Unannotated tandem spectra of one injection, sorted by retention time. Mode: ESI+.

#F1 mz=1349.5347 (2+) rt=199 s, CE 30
mz,intensity
100.812,4
907.349,100
908.352,47
909.355,6

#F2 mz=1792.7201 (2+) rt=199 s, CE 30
mz,intensity
100.812,3
907.349,100
908.352,57
909.355,8

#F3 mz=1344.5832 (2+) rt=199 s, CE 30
mz,intensity
83.049,5
91.054,23
119.085,66
120.089,4
377.054,7
571.163,10
611.195,4
649.211,17
650.214,4
689.242,21
690.245,5
729.273,6
767.288,25
768.291,8
807.320,19
808.323,7
885.366,100
886.370,40

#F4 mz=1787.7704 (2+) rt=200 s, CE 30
mz,intensity
91.054,25
119.085,68
120.089,6
377.054,8
571.163,11
611.194,5
649.210,18
650.214,6
689.241,22
690.245,8
729.273,5
767.288,25
768.291,11
807.319,17
808.323,9
885.366,100
886.369,60
887.371,6

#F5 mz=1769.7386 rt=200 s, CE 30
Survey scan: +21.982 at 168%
mz,intensity
83.049,9
91.054,47
119.085,100
120.089,9
377.054,11
571.164,10
611.196,5
649.211,14
650.215,7
689.242,17
690.245,10
729.274,4
767.289,18
768.292,13
807.319,14
808.324,10
885.367,67
886.370,67

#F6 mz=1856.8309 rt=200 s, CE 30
mz,intensity
88.112,100
89.115,5

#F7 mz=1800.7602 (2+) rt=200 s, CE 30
mz,intensity
91.054,12
98.370,4
119.085,37
571.164,7
649.211,11
650.213,4
689.243,15
690.245,5
729.273,4
767.288,20
768.292,8
807.321,14
808.324,7
885.367,100
886.370,52
887.374,8
930.425,9
931.429,6

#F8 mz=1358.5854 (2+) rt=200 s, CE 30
mz,intensity
91.054,10
98.370,4
119.085,33
377.055,3
571.164,6
649.212,9
689.243,12
690.245,3
729.274,4
767.289,18
768.291,6
807.320,13
808.325,6
885.367,100
886.370,42
887.373,3
930.425,6
931.429,3

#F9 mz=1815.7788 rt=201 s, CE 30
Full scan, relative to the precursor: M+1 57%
mz,intensity
74.096,7
83.049,7
91.054,37
119.086,98
120.089,8
377.055,8
571.164,11
649.212,17
650.216,7
689.242,24
690.244,10
767.289,26
768.291,16
807.321,19
808.324,13
885.367,100
886.370,85
930.424,8

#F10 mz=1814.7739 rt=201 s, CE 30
mz,intensity
83.049,2
91.054,10
98.370,4
119.085,32
377.053,3
571.166,5
611.195,2
649.209,10
689.243,12
729.271,4
767.290,17
807.321,13
885.366,100
930.425,6

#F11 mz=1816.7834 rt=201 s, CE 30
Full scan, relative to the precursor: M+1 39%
mz,intensity
83.049,8
91.054,40
119.086,100
120.089,14
377.055,9
571.161,9
572.171,7
649.208,11
650.215,10
689.242,15
690.249,15
767.287,15
768.291,19
807.321,12
808.322,15
885.367,50
886.371,68
887.372,32

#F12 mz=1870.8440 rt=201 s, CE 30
mz,intensity
85.101,3
102.128,100
103.131,7
304.208,3
907.342,2

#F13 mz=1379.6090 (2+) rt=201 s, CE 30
mz,intensity
88.112,77
91.054,15
119.086,46
304.195,7
571.164,5
649.215,12
689.246,15
729.272,5
767.291,19
768.291,4
807.317,17
885.368,100
886.373,33
907.349,58
908.354,46
909.362,14
967.296,4
968.310,4

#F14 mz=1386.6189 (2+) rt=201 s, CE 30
mz,intensity
85.101,17
91.054,15
102.128,100
103.131,7
119.085,41
304.200,8
430.366,8
503.457,43
649.209,9
689.241,12
690.240,8
767.286,15
768.292,8
807.317,12
808.314,7
885.368,79
886.370,60
887.364,11

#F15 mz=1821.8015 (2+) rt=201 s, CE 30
mz,intensity
88.112,45
91.054,7
119.086,18
649.207,6
689.238,6
767.284,12
768.287,7
807.312,8
885.367,72
886.370,35
907.349,100
908.352,81
909.354,26
965.309,10
966.324,11
967.309,14
968.299,6
972.457,7

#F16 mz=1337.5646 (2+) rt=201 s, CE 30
mz,intensity
118.782,10
119.086,100
126.994,11
156.316,11
181.032,11
240.371,11
304.223,62
423.137,12
444.065,10
713.222,15
885.360,62
886.361,87
887.366,21
965.760,12
1163.002,10
1587.440,11
2559.254,12

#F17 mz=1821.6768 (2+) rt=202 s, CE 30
mz,intensity
88.112,2
100.813,2
304.201,7
885.364,8
907.349,100
907.557,2
908.352,45
909.346,7
965.306,20
966.306,11
967.296,5

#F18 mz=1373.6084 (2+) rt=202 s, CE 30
mz,intensity
74.096,20
91.054,20
119.085,75
143.271,6
304.201,23
571.163,6
649.207,11
689.241,17
767.286,29
768.292,9
807.317,24
808.321,9
885.370,100
886.367,77
887.365,19
930.425,10
1024.973,6
2514.481,7

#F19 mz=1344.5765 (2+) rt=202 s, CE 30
mz,intensity
83.049,4
91.054,15
98.370,2
119.086,45
304.203,7
377.054,4
571.159,8
611.198,4
649.210,13
650.218,5
689.242,16
729.270,6
767.285,20
768.293,5
807.325,14
808.319,5
885.368,100
886.373,41

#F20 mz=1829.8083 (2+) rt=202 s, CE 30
mz,intensity
77.518,16
85.269,15
93.286,17
96.947,16
102.127,39
121.842,17
125.444,17
177.864,18
267.194,17
298.465,16
304.192,86
304.235,37
713.173,42
885.365,100
886.365,31
907.340,98
908.338,33
992.776,20

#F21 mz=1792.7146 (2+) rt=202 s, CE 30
mz,intensity
100.812,3
100.924,2
304.211,3
907.349,100
908.352,62
909.356,7

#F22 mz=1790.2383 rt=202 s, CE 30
mz,intensity
91.055,11
119.086,46
130.483,7
269.421,7
304.230,14
475.907,7
513.670,7
691.988,8
767.283,9
885.362,35
886.376,47
887.372,15
907.348,100
908.353,54
1035.429,9
1086.342,8

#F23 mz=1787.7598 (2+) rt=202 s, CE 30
mz,intensity
88.278,17
119.085,25
121.819,14
163.472,14
167.980,14
262.707,17
304.205,100
419.798,15
480.480,16
713.163,22
885.361,56
886.362,90
907.343,33
908.352,23
990.358,18

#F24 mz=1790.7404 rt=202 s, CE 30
mz,intensity
146.131,19
195.501,20
262.488,20
301.933,21
304.212,100
350.961,23
368.977,21
879.032,22
902.061,21
907.337,29
1563.686,26

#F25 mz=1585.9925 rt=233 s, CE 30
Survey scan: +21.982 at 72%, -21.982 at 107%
mz,intensity
90.605,2
124.937,7
142.947,3
304.199,4
461.203,15
479.214,15
815.480,100

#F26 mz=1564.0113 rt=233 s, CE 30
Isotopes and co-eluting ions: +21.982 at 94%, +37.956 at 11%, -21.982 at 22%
mz,intensity
81.070,10
120.967,54
195.003,9
304.211,36
337.274,87
338.278,24
359.254,11
360.259,8
407.774,5
457.231,100
458.236,42
461.199,6
636.656,5
712.652,7
738.638,5
793.501,39
794.491,23
1450.960,6

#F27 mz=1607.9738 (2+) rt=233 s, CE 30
mz,intensity
90.605,3
124.937,2
136.748,2
198.973,3
199.382,2
304.218,11
461.204,19
479.212,19
508.998,2
560.753,2
710.216,3
815.480,100
1070.596,3
1271.299,2
1562.760,3
1607.980,32

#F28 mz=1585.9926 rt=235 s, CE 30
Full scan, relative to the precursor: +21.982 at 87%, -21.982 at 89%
mz,intensity
70.683,3
88.232,3
116.600,3
124.938,5
129.499,3
132.608,3
142.950,3
304.225,12
436.224,3
461.205,20
479.213,11
815.479,100
1153.951,3

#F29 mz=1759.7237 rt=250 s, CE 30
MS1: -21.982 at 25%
mz,intensity
99.035,3
99.146,3
415.142,5
891.354,100
892.357,95

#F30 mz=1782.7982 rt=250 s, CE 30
mz,intensity
83.049,5
91.054,35
119.085,100
120.089,10
223.051,6
226.986,14
263.083,12
277.158,4
341.130,9
395.236,6
539.173,5
555.166,5
633.216,5
673.246,5
751.289,7
752.300,5
869.372,98
870.375,93

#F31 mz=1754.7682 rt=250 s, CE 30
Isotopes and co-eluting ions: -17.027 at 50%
mz,intensity
91.054,33
119.085,100
120.089,9
223.052,7
226.987,5
263.083,12
341.129,13
395.237,12
555.169,7
633.216,12
634.221,5
673.245,11
674.251,6
751.292,10
752.300,8
791.324,6
869.372,66
870.375,65

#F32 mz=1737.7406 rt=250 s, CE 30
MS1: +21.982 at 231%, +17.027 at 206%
mz,intensity
83.049,6
91.054,44
119.085,100
120.089,9
223.052,7
226.987,16
263.083,10
277.159,3
341.130,8
395.237,7
539.173,6
555.168,4
633.216,5
673.248,4
751.293,5
752.301,4
869.372,45
870.376,42

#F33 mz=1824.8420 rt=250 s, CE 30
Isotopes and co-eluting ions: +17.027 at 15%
mz,intensity
88.112,100
89.115,4
119.086,3
869.364,4
870.375,5

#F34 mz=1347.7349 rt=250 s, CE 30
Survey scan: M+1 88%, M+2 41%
mz,intensity
99.035,3
415.142,3
891.354,100

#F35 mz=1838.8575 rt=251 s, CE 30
mz,intensity
85.101,4
91.054,3
102.128,100
103.131,6
119.085,6
304.209,4
869.372,9
870.377,9

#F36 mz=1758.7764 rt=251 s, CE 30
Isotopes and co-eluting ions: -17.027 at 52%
mz,intensity
91.054,32
92.058,10
119.086,100
120.089,32
263.083,10
304.209,7
341.130,9
342.134,7
396.240,9
634.217,8
674.249,7
752.294,6
753.299,7
869.371,13
870.376,36
871.380,62
872.383,42
873.380,12

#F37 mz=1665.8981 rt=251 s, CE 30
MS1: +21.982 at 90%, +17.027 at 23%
mz,intensity
83.086,7
91.054,41
93.070,7
95.086,12
119.086,96
120.089,7
121.101,7
139.519,7
226.987,11
263.083,8
304.211,30
339.289,100
340.293,24
361.274,46
480.323,7
539.174,7
869.376,59
870.373,51

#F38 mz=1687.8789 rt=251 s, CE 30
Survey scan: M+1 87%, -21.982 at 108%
mz,intensity
81.374,7
109.102,7
120.966,44
123.646,7
126.502,7
158.597,7
304.193,20
304.233,13
339.289,43
361.273,26
383.255,27
459.251,66
460.251,24
481.232,100
482.237,26
819.516,58
820.510,35
1462.372,7

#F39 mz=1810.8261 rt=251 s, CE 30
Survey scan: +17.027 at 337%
mz,intensity
74.096,100
91.054,13
119.086,39
128.431,3
130.448,3
186.283,4
212.082,4
263.083,4
285.337,4
304.191,7
304.230,9
341.129,4
572.590,4
869.369,42
870.378,39
1161.804,4
1282.816,5

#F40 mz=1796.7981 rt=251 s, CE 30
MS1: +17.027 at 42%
mz,intensity
91.054,10
96.147,6
119.086,55
145.813,6
171.444,6
184.567,6
195.578,7
226.986,7
257.892,6
280.606,6
304.210,49
713.217,11
768.846,7
791.284,6
869.372,100
1034.895,7

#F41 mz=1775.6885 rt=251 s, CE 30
mz,intensity
173.865,6
176.958,6
234.016,6
304.193,13
304.230,12
369.056,6
710.132,8
739.984,7
907.331,100

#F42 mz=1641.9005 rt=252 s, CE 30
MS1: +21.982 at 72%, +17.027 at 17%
mz,intensity
81.070,8
83.085,8
91.054,37
95.085,13
109.101,7
119.085,100
120.089,9
226.987,9
304.208,36
337.272,83
338.275,31
339.289,93
340.293,15
341.131,7
869.379,55
870.379,57
924.956,7
1458.247,7

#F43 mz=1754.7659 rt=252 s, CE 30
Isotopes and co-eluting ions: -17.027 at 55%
mz,intensity
91.054,29
119.086,99
120.089,9
223.052,7
263.083,11
277.158,6
341.130,14
395.237,13
555.170,8
633.215,15
634.220,6
673.248,11
674.250,6
751.294,14
752.299,9
791.327,6
869.372,100
870.376,94

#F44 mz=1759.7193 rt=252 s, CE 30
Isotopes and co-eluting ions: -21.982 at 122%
mz,intensity
99.035,4
99.146,4
415.143,5
891.354,98
892.357,100

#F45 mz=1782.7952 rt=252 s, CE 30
mz,intensity
91.054,24
96.593,3
96.704,3
119.085,74
120.089,7
223.052,5
226.987,9
263.083,8
277.159,3
341.130,9
395.236,7
539.174,6
633.217,8
673.247,8
751.294,8
752.300,5
869.372,100
870.376,95

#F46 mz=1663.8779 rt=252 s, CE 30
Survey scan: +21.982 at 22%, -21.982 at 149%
mz,intensity
81.070,8
83.085,4
95.086,5
120.966,52
134.540,4
141.627,5
195.002,4
304.221,18
337.272,64
339.289,58
359.255,17
375.498,5
457.232,100
459.248,90
564.281,5
710.234,6
795.513,80
891.353,8

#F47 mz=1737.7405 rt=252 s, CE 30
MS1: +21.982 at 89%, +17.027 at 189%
mz,intensity
83.049,5
91.054,41
119.085,100
120.089,8
223.052,7
226.987,16
263.083,9
277.159,3
341.130,8
381.162,3
395.237,7
539.175,7
633.218,6
673.246,5
751.293,7
752.298,5
869.372,52
870.375,53

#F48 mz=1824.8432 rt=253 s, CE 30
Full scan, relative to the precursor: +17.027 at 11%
mz,intensity
88.112,100
89.115,4
119.086,2
869.367,4
870.379,3

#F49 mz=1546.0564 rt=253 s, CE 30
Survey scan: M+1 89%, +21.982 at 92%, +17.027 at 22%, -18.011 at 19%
mz,intensity
81.070,14
83.086,8
93.070,6
95.086,16
97.101,8
107.086,2
109.101,8
121.101,5
123.117,5
135.118,4
304.199,7
304.237,2
337.274,87
339.289,100
339.337,2

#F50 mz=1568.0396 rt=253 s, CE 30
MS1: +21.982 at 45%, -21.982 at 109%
mz,intensity
81.070,12
83.086,5
95.086,5
97.101,4
109.101,3
120.966,60
195.003,5
304.195,6
304.231,5
333.486,3
337.273,53
339.289,58
359.255,14
361.272,5
380.519,3
457.232,100
459.249,88
795.515,100

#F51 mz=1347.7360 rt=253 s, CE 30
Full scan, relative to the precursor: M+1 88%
mz,intensity
99.035,4
415.143,4
891.354,100

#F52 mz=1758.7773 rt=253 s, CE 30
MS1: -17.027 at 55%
mz,intensity
91.054,35
92.057,8
119.086,100
120.089,36
223.054,6
263.083,6
304.191,9
304.230,9
396.238,9
634.221,8
674.255,8
752.287,6
753.303,6
869.377,8
870.371,52
871.375,77
872.386,50
873.380,19

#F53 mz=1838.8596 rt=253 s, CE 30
mz,intensity
102.128,100
103.131,6
119.086,2
304.203,6
869.375,9
870.370,5

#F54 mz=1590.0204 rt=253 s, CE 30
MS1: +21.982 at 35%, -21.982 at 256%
mz,intensity
90.829,3
124.938,10
142.948,5
198.974,4
304.210,3
461.203,10
463.219,11
479.213,10
481.230,9
817.496,100

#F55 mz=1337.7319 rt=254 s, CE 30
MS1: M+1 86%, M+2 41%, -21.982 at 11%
mz,intensity
304.222,9
415.142,3
712.443,2
712.571,2
891.354,100
1050.998,2

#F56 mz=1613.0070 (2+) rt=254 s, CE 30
mz,intensity
90.830,4
121.549,4
124.937,6
142.948,3
291.682,3
304.225,13
336.323,3
433.668,4
461.204,12
463.219,7
479.212,17
480.215,4
481.229,13
710.164,3
817.497,100
818.499,82
1613.003,41
1667.853,3

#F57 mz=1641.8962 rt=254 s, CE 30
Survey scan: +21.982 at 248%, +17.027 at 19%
mz,intensity
89.186,12
91.054,18
95.086,15
119.085,70
152.749,13
304.190,24
337.273,64
338.821,13
339.290,100
461.201,18
611.518,16
817.489,84
818.492,59
869.365,75
1215.699,13
1299.823,14
1394.564,13
1631.327,15

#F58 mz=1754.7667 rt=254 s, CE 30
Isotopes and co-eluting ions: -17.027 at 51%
mz,intensity
91.054,38
119.086,100
120.089,11
223.054,4
226.987,6
263.082,7
304.191,13
304.234,9
341.129,14
395.237,7
633.210,6
673.241,5
751.291,4
752.300,6
791.324,4
869.372,58
870.372,59
1078.024,4

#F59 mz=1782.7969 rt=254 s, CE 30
mz,intensity
91.054,13
103.717,6
119.086,78
206.360,6
216.320,5
239.061,5
263.082,7
271.783,5
304.211,37
869.227,5
869.376,100
870.378,100

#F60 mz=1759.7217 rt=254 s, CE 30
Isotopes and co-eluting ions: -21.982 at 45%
mz,intensity
70.935,5
72.744,5
73.128,6
99.034,5
101.154,6
141.054,4
165.795,5
186.726,5
304.218,22
327.815,5
338.231,5
817.493,5
891.352,100
892.354,87

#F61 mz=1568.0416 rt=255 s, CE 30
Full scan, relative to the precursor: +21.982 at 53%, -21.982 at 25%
mz,intensity
78.894,4
81.070,6
120.966,59
151.623,5
154.364,4
195.003,8
304.193,20
304.236,10
337.273,68
339.288,75
359.254,17
457.232,100
459.248,95
465.879,4
771.663,5
795.516,90
1040.385,4

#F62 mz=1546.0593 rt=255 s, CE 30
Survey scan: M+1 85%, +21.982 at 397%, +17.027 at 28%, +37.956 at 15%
mz,intensity
81.070,11
121.248,7
163.216,8
183.649,7
304.219,43
337.273,85
339.289,100
713.029,14
745.184,7
1425.558,8

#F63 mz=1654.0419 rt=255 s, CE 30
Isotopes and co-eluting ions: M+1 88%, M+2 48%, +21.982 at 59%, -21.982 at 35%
mz,intensity
76.845,7
94.589,6
111.308,6
120.966,26
127.182,7
253.496,7
283.019,100
304.186,12
304.226,24
337.273,27
339.289,39
363.804,7
457.235,55
459.249,45
621.482,24
654.764,7
795.510,56
881.513,62

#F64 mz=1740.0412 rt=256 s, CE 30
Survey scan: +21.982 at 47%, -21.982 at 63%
mz,intensity
97.942,3
119.086,3
203.053,3
203.179,2
265.008,3
283.019,100
304.194,6
313.273,8
599.500,8
621.486,24
881.318,3
881.515,86

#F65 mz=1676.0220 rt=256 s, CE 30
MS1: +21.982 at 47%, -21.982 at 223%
mz,intensity
75.276,4
75.988,4
104.554,4
114.915,4
124.937,5
211.147,5
286.990,100
304.196,18
437.203,4
461.204,16
463.220,7
479.215,5
713.150,6
817.495,83
903.496,92
1224.313,4
1381.809,5

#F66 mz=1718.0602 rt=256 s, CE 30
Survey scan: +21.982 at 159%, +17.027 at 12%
mz,intensity
71.086,6
79.054,3
81.070,10
83.085,5
85.101,5
91.054,9
93.070,5
95.086,10
105.070,5
109.101,5
119.085,6
133.101,4
203.179,5
269.226,2
304.208,5
313.273,38
599.503,100

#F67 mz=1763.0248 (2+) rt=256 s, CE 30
mz,intensity
268.980,2
283.019,12
286.990,100
287.994,6
304.210,9
437.202,3
485.203,3
599.491,3
881.508,6
903.495,59
904.500,51

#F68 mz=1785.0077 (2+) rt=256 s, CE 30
mz,intensity
73.951,2
231.176,3
262.726,3
286.990,100
287.994,4
304.197,11
305.001,3
475.706,3
576.348,3
710.130,3
859.116,3
903.496,37
904.502,34
1785.017,25

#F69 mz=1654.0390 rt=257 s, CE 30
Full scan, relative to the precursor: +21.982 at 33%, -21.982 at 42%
mz,intensity
92.511,9
115.800,7
120.967,7
218.451,9
250.523,7
283.019,100
304.221,33
337.274,10
339.289,12
457.232,71
459.248,58
621.483,17
795.516,51
881.513,72
1144.519,8
1340.490,8
1460.811,7
1644.213,7

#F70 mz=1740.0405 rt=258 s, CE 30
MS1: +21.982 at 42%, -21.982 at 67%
mz,intensity
95.086,2
97.942,3
203.053,4
265.008,4
283.019,100
304.197,3
313.273,9
599.504,9
621.487,25
881.514,81

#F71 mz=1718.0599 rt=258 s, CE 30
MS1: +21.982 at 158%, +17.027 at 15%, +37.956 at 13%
mz,intensity
71.086,5
81.070,5
85.101,4
87.725,3
91.054,12
95.086,11
105.070,3
109.101,4
119.085,3
184.073,3
234.458,3
269.455,3
283.020,9
304.212,13
313.273,40
599.502,100
813.662,3
1468.394,3

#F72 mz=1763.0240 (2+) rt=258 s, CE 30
mz,intensity
194.829,3
268.977,3
283.018,5
286.990,100
287.992,6
304.226,11
380.409,3
599.509,3
881.509,4
903.494,61
904.497,54
2230.748,3
2949.884,4

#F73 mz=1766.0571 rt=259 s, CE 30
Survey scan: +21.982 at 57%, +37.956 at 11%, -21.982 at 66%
mz,intensity
74.115,3
74.201,3
77.218,3
95.085,4
108.914,3
112.564,4
174.418,3
203.053,4
265.008,4
283.019,100
286.990,25
304.209,16
621.487,13
625.515,4
647.496,13
881.516,42
907.528,37
1544.328,4

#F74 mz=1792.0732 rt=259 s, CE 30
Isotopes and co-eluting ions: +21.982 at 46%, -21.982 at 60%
mz,intensity
91.054,2
107.085,2
203.053,6
265.009,2
283.019,100
286.990,5
304.211,9
339.289,5
625.514,10
647.501,26
907.530,86

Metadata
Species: Homo sapiens
MS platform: Thermo Q Exactive HF hybrid Orbitrap
Genotype: wild type
Material: iPSC-derived cardiomyocytes
Treatment: fatty acid supplementation
Method: reversed phase C18, positive mode
Time: 12 days
Mass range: highmz
Title: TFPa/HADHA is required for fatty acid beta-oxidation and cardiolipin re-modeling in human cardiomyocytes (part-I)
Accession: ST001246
